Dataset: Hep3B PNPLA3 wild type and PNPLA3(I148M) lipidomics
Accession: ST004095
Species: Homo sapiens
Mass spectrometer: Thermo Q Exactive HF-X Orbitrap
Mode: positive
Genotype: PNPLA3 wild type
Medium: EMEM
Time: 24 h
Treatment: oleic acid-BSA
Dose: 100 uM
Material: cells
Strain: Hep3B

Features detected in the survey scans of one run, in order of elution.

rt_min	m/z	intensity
18.88	488.4824	8.0e5
18.90	804.7104	5.7e6
18.90	867.7267	5.6e6
18.90	994.8413	8.7e5
18.90	966.8106	7.9e5
18.93	968.8239	2.1e6
18.93	947.8396	9.5e5
18.94	847.6774	5.9e6
18.94	1431.0059	3.9e6
18.94	920.8239	3.6e6
18.94	926.7850	7.3e5
18.96	821.6629	4.5e6
18.96	894.8093	3.1e6
18.96	863.6516	2.0e6
18.96	899.7636	1.7e6
18.96	837.6373	1.5e6
18.96	896.7104	1.4e6
18.96	884.7715	6.6e5
18.97	796.6509	6.4e5
18.99	873.6917	3.3e6
18.99	898.7557	1.7e6
19.00	1495.0365	4.1e6
19.00	367.3357	1.5e6
19.00	234.0970	8.4e5
19.00	246.2425	6.8e5
19.02	992.8278	7.7e5
19.03	787.6223	4.3e6
19.03	1457.0208	3.3e6
19.03	760.6764	8.5e5
19.04	549.4876	5.6e6
19.04	467.4093	4.5e6
19.04	369.3513	4.0e6
19.04	745.6289	2.1e6
19.04	792.7762	1.5e6
19.04	682.6139	1.3e6
19.04	854.7222	1.2e6
19.04	949.7239	1.1e6
19.04	297.2420	1.1e6
19.04	786.2248	8.0e5
19.04	799.2699	7.6e5
19.04	1490.3407	7.2e5
19.04	762.6052	6.8e5
19.04	1520.0418	6.7e5
19.04	760.5246	6.6e5
19.04	279.2314	6.5e5
19.06	495.4406	5.9e6
19.06	1392.9899	3.9e6
19.06	1541.3658	2.7e6
19.06	808.7396	2.2e6
19.06	1515.3501	2.0e6
19.06	1546.3189	1.6e6
19.06	1520.3055	1.4e6
19.06	339.2891	1.1e6
19.06	715.6595	7.9e5
19.06	800.6844	7.8e5
19.07	493.4247	8.2e6
19.07	813.6368	6.5e6
19.07	822.7166	5.5e6
19.07	520.5082	4.6e6
19.07	750.6960	4.3e6
19.07	1567.3799	2.7e6
19.07	523.4730	2.3e6
19.07	835.7580	1.8e6
19.07	802.7645	1.8e6
19.07	724.6827	1.4e6
19.07	214.3579	1.4e6
19.07	766.6093	1.1e6
19.07	776.7485	9.1e5
19.07	451.4142	8.6e5
19.07	904.8332	6.6e5
19.07	999.7423	6.5e5
19.09	968.7699	8.1e6
19.09	892.7952	7.8e6
19.09	848.7328	7.3e6
19.09	906.7543	5.2e6
19.09	1401.9791	3.0e6
19.09	945.8252	1.6e6
19.09	1572.3344	1.6e6
19.09	778.7639	1.5e6
19.09	1423.9591	1.3e6
19.09	944.8246	1.2e6
19.09	1375.9642	8.4e5
19.09	1500.4099	6.8e5
19.10	547.4717	7.6e6
19.13	839.6521	4.8e6
19.13	830.7246	4.8e6
19.13	1595.4023	1.1e6
19.15	1449.9712	3.2e6
19.15	889.6676	2.7e6
19.15	518.4930	1.5e6
19.15	946.8362	1.2e6
19.15	876.7563	1.2e6
19.15	1598.3522	1.0e6
19.15	1483.0358	8.4e5
19.15	830.7937	6.8e5
19.15	803.7681	6.7e5
19.16	1427.9937	7.7e6
19.16	873.6933	6.5e6
19.16	874.7487	5.0e6
19.16	985.8800	2.7e6
